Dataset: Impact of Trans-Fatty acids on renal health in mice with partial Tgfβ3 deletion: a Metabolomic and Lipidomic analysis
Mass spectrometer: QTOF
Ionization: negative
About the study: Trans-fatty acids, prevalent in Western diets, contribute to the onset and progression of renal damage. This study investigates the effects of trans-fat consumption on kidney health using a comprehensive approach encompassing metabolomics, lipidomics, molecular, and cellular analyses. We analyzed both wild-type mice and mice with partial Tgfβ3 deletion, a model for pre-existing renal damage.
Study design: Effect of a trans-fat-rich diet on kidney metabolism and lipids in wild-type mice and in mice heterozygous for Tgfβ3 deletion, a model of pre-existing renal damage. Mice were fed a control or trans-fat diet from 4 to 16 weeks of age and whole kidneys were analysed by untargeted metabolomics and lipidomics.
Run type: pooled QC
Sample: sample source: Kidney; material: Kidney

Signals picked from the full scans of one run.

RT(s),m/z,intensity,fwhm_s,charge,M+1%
228,463.209,2.6e3,9,-,-
228,473.164,2.3e3,7,1,33
228,489.208,2.3e3,9,-,-
228,395.221,1.9e3,8,-,-
228,461.215,1.4e3,9,-,-
228,518.162,1.2e3,8,-,-
228,570.280,1.2e3,10,-,-
229,596.278,1.3e3,9,-,-
229,579.227,1.1e3,9,-,-
230,352.857,1.9e3,176,-,-
230,152.994,1.8e3,30,-,-
230,684.410,1.6e3,13,-,-
230,578.284,1.2e3,9,-,-
230,611.257,9.8e2,11,-,-
231,552.367,2.5e3,23,-,-
231,698.425,2.1e3,12,1,50
232,480.182,3.7e3,8,-,-
232,451.228,1.9e3,8,-,-
232,491.185,1.4e3,9,-,-
232,387.213,1.1e3,10,-,-
232,529.205,1.0e3,8,-,-
232,487.232,9.9e2,11,-,-
233,413.212,3.7e3,8,1,27
233,437.213,3.5e3,9,1,27
233,425.164,3.1e3,10,1,27
233,470.160,3.0e3,9,1,37
233,494.161,2.7e3,9,1,39
233,427.228,2.1e3,8,-,-
233,371.220,2.1e3,9,1,27
233,466.166,1.7e3,8,-,-
233,389.210,1.5e3,10,-,-
233,505.206,1.5e3,9,-,-
233,433.190,1.5e3,8,-,-
233,642.216,1.4e3,9,-,-
233,439.135,1.3e3,9,-,-
233,568.196,1.3e3,9,-,-
233,409.192,1.0e3,9,-,-
233,411.214,9.1e2,8,-,-
234,456.182,2.7e3,9,1,38
234,618.216,2.0e3,8,1,44
234,405.174,1.0e3,7,-,-
234,415.135,9.2e2,11,-,-
238,636.351,3.1e3,18,1,38
239,713.285,1.3e3,16,1,62
239,620.335,1.3e3,10,-,-
239,303.030,1.0e3,78,-,-
240,509.345,2.4e3,14,-,-
240,668.287,1.1e3,18,-,-
242,409.273,2.2e3,20,-,-
244,503.067,2.8e3,468,-,-
245,235.926,1.8e3,71,-,-
246,477.068,1.5e3,399,1,40
249,506.325,1.0e3,15,-,-
250,311.039,9.6e2,75,-,-
251,102.934,1.3e3,48,-,-
251,236.952,9.8e2,12,-,-
252,420.260,1.4e3,14,-,-
253,173.871,1.8e3,259,-,-
253,119.010,1.5e3,10,-,-
253,434.294,9.4e2,7,-,-
254,176.951,1.1e3,26,-,-
255,473.283,1.7e3,35,-,-
256,620.356,2.6e3,15,1,32
256,221.975,9.4e2,9,-,-
257,606.377,1.3e3,13,1,37
257,288.937,1.0e3,13,-,-
258,299.023,1.1e3,21,-,-
258,604.362,1.0e3,12,-,-
260,100.953,1.3e3,13,-,-
263,481.206,3.1e3,9,1,30
263,463.231,2.2e3,13,-,-
263,467.191,2.1e3,10,1,21
263,357.172,1.7e3,9,-,-
263,391.134,1.7e3,11,-,-
263,437.232,1.5e3,11,-,-
263,442.167,1.4e3,11,-,-
263,418.165,1.4e3,10,-,-
263,492.186,1.3e3,9,-,-
263,547.094,1.2e3,9,-,-
263,433.218,1.1e3,12,-,-
263,563.090,1.1e3,16,-,-
263,656.397,9.8e2,8,-,-
263,668.235,9.2e2,12,-,-
263,683.062,9.2e2,32,-,-
264,594.217,2.8e3,10,1,49
264,365.209,2.7e3,10,-,-
264,323.220,2.2e3,9,-,-
264,385.191,2.0e3,9,-,-
264,460.213,1.6e3,10,-,-
264,455.207,1.5e3,10,-,-
264,565.264,1.4e3,13,1,59
264,377.230,1.4e3,9,-,-
264,627.442,1.3e3,6,-,-
264,436.133,1.3e3,11,-,-
264,441.192,1.3e3,9,-,-
264,518.090,1.2e3,9,-,-
264,363.214,1.2e3,10,-,-
264,422.154,1.2e3,9,-,-
264,510.159,1.1e3,10,-,-
264,453.209,1.0e3,8,-,-
